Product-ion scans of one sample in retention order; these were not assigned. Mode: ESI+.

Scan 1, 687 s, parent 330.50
75.026; 999 | 76.026; 55 | 117.073; 116 | 242.231; 54 | 286.220; 192 | 287.218; 47 | 287.223; 58 | 328.266; 46

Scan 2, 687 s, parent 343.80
75.026; 999 | 76.026; 41 | 77.023; 33 | 117.073; 232 | 230.209; 42 | 242.229; 88 | 286.220; 755 | 287.223; 197 | 288.221; 60 | 328.268; 46

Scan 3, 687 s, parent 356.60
74.040; 112 | 75.027; 999 | 75.033; 175 | 117.075; 411 | 118.031; 287 | 182.192; 319 | 183.172; 112 | 226.182; 112 | 256.207; 641 | 257.206; 127 | 274.221; 112 | 282.185; 79 | 284.207; 207 | 286.225; 382 | 300.199; 127 | 328.268; 79 | 342.237; 96 | 344.265; 79 | 346.270; 64 | 352.286; 96

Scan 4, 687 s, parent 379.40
75.027; 999 | 117.072; 389 | 118.032; 198 | 149.023; 119 | 169.160; 97 | 200.197; 97 | 256.207; 499 | 257.215; 130 | 274.214; 163 | 274.223; 186 | 286.222; 767 | 287.223; 240 | 300.199; 130 | 318.206; 86 | 328.268; 220 | 328.279; 153 | 342.240; 119 | 368.258; 299 | 369.257; 86

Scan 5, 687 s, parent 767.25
117.072; 118 | 285.052; 115 | 286.220; 152 | 328.266; 999 | 329.266; 291 | 336.047; 175 | 338.052; 369 | 340.051; 216 | 342.047; 127 | 346.278; 261 | 347.276; 86 | 352.288; 97 | 368.255; 141 | 391.047; 164 | 393.050; 141 | 442.065; 86 | 444.060; 209 | 446.060; 160 | 448.049; 141 | 448.064; 103 | 497.062; 122 | 499.055; 119 | 501.042; 98

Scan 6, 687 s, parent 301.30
71.085; 42 | 74.043; 47 | 75.026; 928 | 76.023; 63 | 77.020; 32 | 88.061; 47 | 117.069; 117 | 118.037; 32 | 242.230; 184 | 242.245; 49 | 243.232; 37 | 258.185; 53 | 286.220; 999 | 287.221; 243 | 288.219; 58

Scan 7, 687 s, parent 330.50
75.026; 999 | 76.027; 99 | 77.024; 45 | 117.072; 166 | 242.230; 61 | 286.220; 211 | 287.221; 165 | 328.266; 49

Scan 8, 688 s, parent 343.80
75.026; 999 | 76.026; 63 | 77.023; 31 | 117.074; 277 | 118.075; 30 | 230.207; 46 | 230.212; 51 | 242.230; 138 | 286.218; 780 | 287.223; 215 | 288.211; 35 | 288.223; 54 | 328.261; 31 | 328.266; 39 | 328.274; 30

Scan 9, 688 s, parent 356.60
74.039; 58 | 75.026; 999 | 76.027; 57 | 100.057; 86 | 117.071; 308 | 118.031; 256 | 118.074; 71 | 182.189; 361 | 183.170; 157 | 200.197; 114 | 226.178; 128 | 256.212; 668 | 257.211; 128 | 257.220; 100 | 274.214; 157 | 274.228; 143 | 282.187; 86 | 284.198; 228 | 284.207; 200 | 286.220; 257 | 300.201; 100 | 342.253; 143 | 352.289; 71

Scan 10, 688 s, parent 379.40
75.026; 999 | 117.072; 461 | 118.031; 314 | 169.162; 94 | 182.187; 129 | 242.230; 105 | 256.201; 374 | 256.212; 391 | 257.211; 176 | 266.994; 94 | 267.005; 94 | 274.219; 176 | 286.220; 625 | 287.216; 259 | 300.196; 188 | 328.259; 338 | 329.271; 94 | 342.245; 141 | 368.263; 428 | 369.260; 105

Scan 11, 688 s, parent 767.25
117.075; 193 | 283.050; 91 | 285.040; 100 | 285.052; 103 | 286.215; 120 | 287.049; 106 | 328.269; 999 | 329.271; 200 | 336.061; 159 | 338.052; 343 | 340.049; 270 | 342.045; 108 | 346.281; 235 | 352.281; 80 | 368.258; 146 | 389.053; 98 | 391.053; 137 | 393.047; 129 | 444.067; 126 | 446.045; 121 | 446.057; 150 | 448.053; 113 | 499.055; 116

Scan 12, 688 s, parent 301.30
74.040; 32 | 74.042; 32 | 75.026; 999 | 76.023; 81 | 76.026; 62 | 76.031; 72 | 77.022; 40 | 88.058; 44 | 88.061; 32 | 117.072; 47 | 242.229; 156 | 242.245; 37 | 242.249; 33 | 243.234; 40 | 258.189; 36 | 286.220; 946 | 286.246; 49 | 287.204; 59 | 287.218; 253 | 287.223; 241 | 287.242; 49 | 288.211; 48 | 288.223; 75 | 288.230; 40

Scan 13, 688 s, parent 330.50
75.026; 999 | 76.026; 82 | 77.022; 35 | 77.024; 36 | 117.072; 165 | 242.229; 57 | 242.234; 57 | 286.220; 211 | 287.221; 61 | 287.226; 55 | 328.263; 48 | 328.269; 48

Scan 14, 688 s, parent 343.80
75.026; 999 | 76.027; 35 | 117.073; 179 | 230.212; 39 | 242.229; 70 | 286.218; 546 | 287.221; 435 | 288.218; 48 | 328.271; 31

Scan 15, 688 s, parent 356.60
74.043; 76 | 75.026; 999 | 76.027; 54 | 113.097; 55 | 117.070; 256 | 118.032; 209 | 182.189; 263 | 183.174; 162 | 200.199; 86 | 226.178; 76 | 256.208; 474 | 257.206; 86 | 257.216; 108 | 274.223; 162 | 284.202; 238 | 284.221; 76 | 286.210; 187 | 286.225; 206 | 300.199; 54 | 342.243; 54 | 344.257; 65 | 352.283; 119

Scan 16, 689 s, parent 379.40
75.026; 999 | 76.027; 97 | 117.075; 343 | 118.029; 291 | 118.072; 99 | 149.020; 119 | 182.189; 119 | 256.208; 465 | 257.211; 119 | 274.214; 140 | 274.223; 184 | 286.222; 706 | 287.221; 264 | 300.204; 119 | 318.211; 97 | 328.263; 346 | 329.263; 151 | 368.260; 546 | 369.260; 130

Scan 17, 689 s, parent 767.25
117.070; 134 | 285.052; 103 | 286.220; 200 | 328.269; 999 | 329.271; 263 | 336.047; 195 | 336.058; 194 | 338.049; 351 | 340.046; 296 | 342.044; 136 | 346.278; 263 | 368.258; 134 | 391.050; 177 | 393.050; 147 | 444.055; 164 | 446.051; 236 | 448.052; 113 | 497.062; 109 | 499.058; 127 | 501.051; 119

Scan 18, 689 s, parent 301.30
71.087; 36 | 74.043; 36 | 75.026; 756 | 76.026; 78 | 77.024; 56 | 88.058; 51 | 117.072; 82 | 118.033; 31 | 242.230; 188 | 243.232; 41 | 256.203; 36 | 256.215; 36 | 258.183; 41 | 286.218; 999 | 286.254; 38 | 287.221; 359 | 288.219; 77 | 288.228; 56

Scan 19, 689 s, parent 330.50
75.026; 999 | 76.026; 74 | 77.023; 37 | 117.072; 145 | 242.228; 54 | 242.232; 52 | 286.220; 200 | 287.216; 97 | 287.221; 161 | 287.226; 140 | 328.266; 53

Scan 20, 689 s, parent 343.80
75.026; 999 | 76.026; 60 | 117.072; 206 | 230.210; 36 | 230.214; 34 | 242.228; 80 | 242.232; 84 | 286.218; 554 | 287.224; 177 | 288.221; 35 | 288.226; 35 | 328.266; 33

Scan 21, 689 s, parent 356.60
75.026; 999 | 76.024; 79 | 87.042; 79 | 117.075; 223 | 117.083; 82 | 118.033; 216 | 182.191; 264 | 183.173; 124 | 200.199; 101 | 226.189; 79 | 256.208; 653 | 257.209; 124 | 274.214; 181 | 275.220; 68 | 284.200; 158 | 284.210; 181 | 286.213; 113 | 286.220; 158 | 342.241; 90 | 344.258; 68 | 352.276; 124 | 352.292; 135

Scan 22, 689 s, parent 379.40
75.026; 999 | 76.027; 107 | 95.082; 96 | 117.069; 389 | 117.075; 401 | 118.033; 270 | 149.022; 96 | 169.158; 96 | 200.199; 128 | 256.208; 588 | 257.211; 160 | 274.219; 182 | 286.223; 639 | 287.209; 140 | 287.228; 270 | 300.194; 118 | 318.209; 96 | 328.238; 109 | 328.269; 368 | 329.267; 128 | 346.276; 96 | 368.253; 484 | 369.274; 150

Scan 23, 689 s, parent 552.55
75.025; 223 | 117.072; 429 | 286.218; 999 | 287.219; 246 | 328.269; 482 | 329.269; 154 | 346.279; 705 | 347.285; 270 | 358.148; 195 | 368.256; 154 | 378.100; 115 | 393.126; 115 | 399.145; 128 | 403.151; 154 | 436.163; 116 | 436.181; 167 | 437.168; 115 | 438.175; 295

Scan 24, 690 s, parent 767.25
117.071; 142 | 283.053; 90 | 285.048; 122 | 286.218; 115 | 328.269; 999 | 329.274; 207 | 336.053; 186 | 338.050; 260 | 340.050; 231 | 342.045; 81 | 346.276; 287 | 352.281; 87 | 368.256; 157 | 391.053; 154 | 393.050; 143 | 442.066; 80 | 444.055; 156 | 446.052; 152 | 448.059; 115 | 497.060; 95 | 499.062; 108 | 501.068; 91

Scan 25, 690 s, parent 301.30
71.086; 32 | 75.026; 830 | 76.028; 84 | 77.025; 36 | 88.057; 32 | 117.072; 55 | 118.033; 32 | 242.232; 136 | 243.234; 46 | 258.183; 46 | 286.220; 999 | 287.226; 253 | 288.207; 32 | 288.224; 91

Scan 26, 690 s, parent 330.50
75.026; 999 | 76.026; 77 | 77.023; 37 | 117.072; 155 | 242.230; 66 | 286.220; 210 | 287.221; 64 | 328.267; 59

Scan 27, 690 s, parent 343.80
75.026; 999 | 76.026; 46 | 77.023; 30 | 117.072; 218 | 230.210; 50 | 242.234; 131 | 243.232; 30 | 286.218; 816 | 287.224; 250 | 288.219; 67 | 328.267; 37

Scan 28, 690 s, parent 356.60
74.042; 91 | 75.026; 999 | 76.030; 75 | 117.074; 309 | 118.031; 219 | 182.193; 363 | 183.171; 120 | 183.197; 90 | 200.203; 120 | 226.176; 135 | 256.208; 574 | 257.211; 151 | 274.215; 135 | 284.193; 90 | 284.200; 105 | 284.208; 225 | 286.216; 364 | 300.209; 60 | 342.246; 90 | 352.276; 60

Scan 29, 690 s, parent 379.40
75.026; 999 | 75.033; 127 | 76.025; 100 | 81.070; 100 | 117.072; 552 | 118.031; 366 | 118.075; 123 | 169.160; 123 | 256.210; 466 | 257.214; 123 | 266.998; 100 | 274.222; 179 | 286.216; 817 | 287.221; 145 | 300.202; 112 | 328.267; 442 | 329.264; 123 | 366.304; 100 | 368.253; 619 | 368.261; 681 | 369.250; 157 | 369.269; 146

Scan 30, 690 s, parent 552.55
75.025; 288 | 117.072; 479 | 118.074; 90 | 248.022; 110 | 286.223; 999 | 287.221; 266 | 287.231; 265 | 328.269; 369 | 329.264; 120 | 346.281; 453 | 347.269; 101 | 357.145; 90 | 358.148; 332 | 368.264; 120 | 399.151; 100 | 403.137; 120 | 403.145; 161 | 436.175; 235 | 437.168; 90 | 438.169; 170

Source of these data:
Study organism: Water
This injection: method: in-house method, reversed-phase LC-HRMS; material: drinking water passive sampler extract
